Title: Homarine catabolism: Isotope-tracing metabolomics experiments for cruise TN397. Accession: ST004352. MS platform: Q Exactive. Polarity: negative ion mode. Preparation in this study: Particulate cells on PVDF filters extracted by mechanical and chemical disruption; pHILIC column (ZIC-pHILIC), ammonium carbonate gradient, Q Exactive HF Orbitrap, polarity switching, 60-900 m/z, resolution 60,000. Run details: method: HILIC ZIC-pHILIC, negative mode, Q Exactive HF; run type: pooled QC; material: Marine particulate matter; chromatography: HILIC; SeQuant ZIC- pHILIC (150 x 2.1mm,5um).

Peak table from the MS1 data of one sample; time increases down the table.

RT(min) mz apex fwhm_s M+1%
18.47 230.1047 5.6e4 10 -
18.47 92.0131 5.5e4 28 -
18.47 255.1001 5.4e4 8 -
18.47 83.0320 4.8e4 28 -
18.48 94.0036 1.5e5 15 -
18.48 61.0269 9.1e4 44 -
18.48 108.0444 7.5e4 13 -
18.48 84.0444 6.2e4 33 -
18.48 147.0556 5.9e4 59 -
18.48 219.0885 5.2e4 6 -
18.48 168.0772 5.1e4 8 -
18.48 151.0698 4.5e4 7 -
18.50 68.0243 5.2e4 14 -
18.50 69.0163 4.5e4 12 -
18.54 95.9791 1.3e5 29 -
18.54 194.9055 5.3e4 80 -
18.57 61.0175 2.8e5 13 -
18.57 115.0058 5.8e4 107 -
18.57 206.0680 4.5e4 16 -
18.61 119.0353 6.4e4 24 -
18.61 61.0368 6.0e4 19 -
18.61 168.0408 5.0e4 21 -
18.61 190.0616 4.6e4 8 -
18.62 84.0192 2.2e5 17 -
18.62 201.0779 1.1e5 7 -
18.62 61.0039 8.6e4 32 -
18.62 82.0481 4.6e4 10 -
18.62 127.0139 4.6e4 6 -
18.64 61.9960 5.1e5 6 -
18.64 199.0621 5.1e4 16 -
18.64 141.0297 5.1e4 7 -
18.64 180.0774 4.7e4 6 -
18.64 125.0711 4.5e4 20 -
18.65 176.0573 6.3e4 7 -
18.67 99.0077 4.8e4 13 -
18.68 85.0032 5.3e4 7 -
18.71 100.9845 1.1e5 215 -
18.71 102.0186 5.5e4 11 -
18.71 126.0187 4.8e4 12 -
18.71 61.0048 4.8e4 5 -
18.79 61.0020 2.9e5 6 -
18.79 136.9391 1.3e5 6 -
18.79 134.8938 8.7e4 4 -
18.81 137.0540 6.2e4 108 -
18.82 158.9246 4.2e5 12 -
18.82 78.9579 1.4e5 12 -
18.82 149.0348 6.5e4 15 -
18.82 176.0574 6.2e4 10 -
18.82 232.0840 5.2e4 13 -
18.82 141.0297 5.1e4 13 -
18.84 61.0175 3.2e5 11 -
18.87 138.9313 1.6e5 12 -
18.87 119.0479 4.7e4 37 -
18.87 217.0726 4.6e4 6 -
18.88 111.0553 4.2e5 35 -
18.88 96.0556 1.8e5 15 -
18.88 203.0935 7.3e4 20 -
18.88 112.0506 6.3e4 10 -
18.88 85.0032 6.1e4 16 -
18.88 96.0193 5.4e4 10 -
18.88 122.0714 5.3e4 22 -
18.88 230.1047 5.1e4 15 -
18.88 226.0734 5.0e4 6 -
18.88 155.0355 5.0e4 23 -
18.88 114.0550 4.8e4 17 -
18.90 61.1153 2.2e5 13 -
18.90 205.1595 5.7e4 53 -
18.90 118.0037 5.4e4 60 -
18.91 111.0190 2.6e5 98 -
18.91 127.0503 1.3e5 15 -
18.91 117.0198 1.2e5 21 -
18.91 61.0273 1.1e5 6 -
18.91 94.0400 1.0e5 20 -
18.91 176.0459 7.7e4 8 -
18.91 115.0503 6.6e4 20 -
18.91 68.0243 6.4e4 12 -
18.91 80.0242 6.2e4 14 -
18.91 169.0513 5.4e4 22 -
18.91 185.0463 5.3e4 21 -
18.91 170.0466 5.3e4 15 -
18.91 226.8755 4.4e4 7 -
18.93 67.0289 2.3e5 14 -
18.93 85.0396 7.3e4 20 -
18.93 61.0088 5.3e4 8 -
18.93 145.0975 5.2e4 10 -
18.93 103.0390 4.5e4 9 -
18.93 137.0711 4.4e4 6 -
18.94 204.0886 6.4e4 63 -
18.94 147.0556 6.0e4 25 -
18.94 200.0575 5.2e4 16 -
18.94 162.0303 4.5e4 19 -
18.96 84.0444 5.7e4 18 -
18.96 136.0144 5.5e4 9 -
18.96 241.0844 4.6e4 9 -
18.98 213.0736 9.6e4 19 -
18.98 141.0661 5.4e4 22 -
18.99 199.1701 5.2e4 8 -
19.04 66.0085 5.0e5 5 -
19.05 155.0355 5.5e4 29 -
19.10 61.0271 1.0e5 7 -
